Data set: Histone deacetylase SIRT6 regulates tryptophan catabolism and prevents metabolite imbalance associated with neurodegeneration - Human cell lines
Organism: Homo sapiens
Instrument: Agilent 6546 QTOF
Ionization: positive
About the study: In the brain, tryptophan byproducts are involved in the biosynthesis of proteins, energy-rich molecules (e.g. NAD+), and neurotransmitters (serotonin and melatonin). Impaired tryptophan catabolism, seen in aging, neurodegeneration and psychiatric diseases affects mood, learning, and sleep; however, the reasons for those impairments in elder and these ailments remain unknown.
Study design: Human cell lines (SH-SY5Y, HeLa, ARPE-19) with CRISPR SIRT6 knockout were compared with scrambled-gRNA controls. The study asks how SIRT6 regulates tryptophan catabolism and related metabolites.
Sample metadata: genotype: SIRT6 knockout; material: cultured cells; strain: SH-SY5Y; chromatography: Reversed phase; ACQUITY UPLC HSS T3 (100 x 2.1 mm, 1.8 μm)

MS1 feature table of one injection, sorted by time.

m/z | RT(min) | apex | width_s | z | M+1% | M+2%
691.974 | 2.45 | 7.1e4 | 6 | 1 | 19 | -
178.971 | 2.45 | 6.8e4 | 6 | - | - | -
514.044 | 2.45 | 6.1e4 | 6 | - | - | -
713.956 | 2.45 | 6.0e4 | 6 | - | - | -
396.014 | 2.45 | 5.8e4 | 8 | - | - | -
735.938 | 2.45 | 5.4e4 | 6 | - | - | -
536.026 | 2.45 | 5.1e4 | 6 | - | - | -
332.048 | 2.45 | 3.7e4 | 6 | - | - | -
272.110 | 2.45 | 3.0e4 | 5 | - | - | -
478.064 | 2.45 | 2.8e4 | 5 | - | - | -
318.980 | 2.45 | 2.7e4 | 5 | - | - | -
346.062 | 2.45 | 2.5e4 | 11 | - | - | -
294.092 | 2.45 | 2.4e4 | 6 | - | - | -
549.937 | 2.45 | 2.3e4 | 48 | - | - | -
340.961 | 2.45 | 2.2e4 | 5 | - | - | -
108.042 | 2.45 | 2.1e4 | 5 | - | - | -
692.007 | 2.45 | 1.8e4 | 10 | 1 | 65 | -
184.979 | 2.47 | 1.0e5 | 9 | - | - | -
242.938 | 2.47 | 8.7e4 | 9 | - | - | -
220.956 | 2.47 | 7.4e4 | 9 | - | - | -
307.063 | 2.47 | 5.3e4 | 5 | - | - | -
438.153 | 2.47 | 5.0e4 | 5 | - | - | -
142.047 | 2.47 | 4.6e4 | 49 | - | - | -
244.935 | 2.47 | 2.9e4 | 9 | - | - | -
357.213 | 2.47 | 2.8e4 | 6 | - | - | -
73.028 | 2.47 | 2.4e4 | 5 | - | - | -
222.953 | 2.47 | 2.3e4 | 9 | - | - | -
404.928 | 2.47 | 2.2e4 | 5 | - | - | -
285.082 | 2.47 | 2.2e4 | 5 | - | - | -
366.052 | 2.47 | 2.0e4 | 8 | - | - | -
678.940 | 2.47 | 1.9e4 | 6 | - | - | -
212.053 | 2.47 | 1.8e4 | 16 | - | - | -
258.912 | 2.47 | 1.7e4 | 8 | - | - | -
120.065 | 2.49 | 1.4e5 | 66 | - | - | -
329.041 | 2.49 | 1.3e5 | 5 | - | - | -
145.037 | 2.49 | 9.0e4 | 48 | - | - | -
277.175 | 2.49 | 8.8e4 | 4 | - | - | -
138.052 | 2.49 | 6.9e4 | 46 | - | - | -
207.024 | 2.49 | 6.3e4 | 5 | - | - | -
351.023 | 2.49 | 3.6e4 | 6 | - | - | -
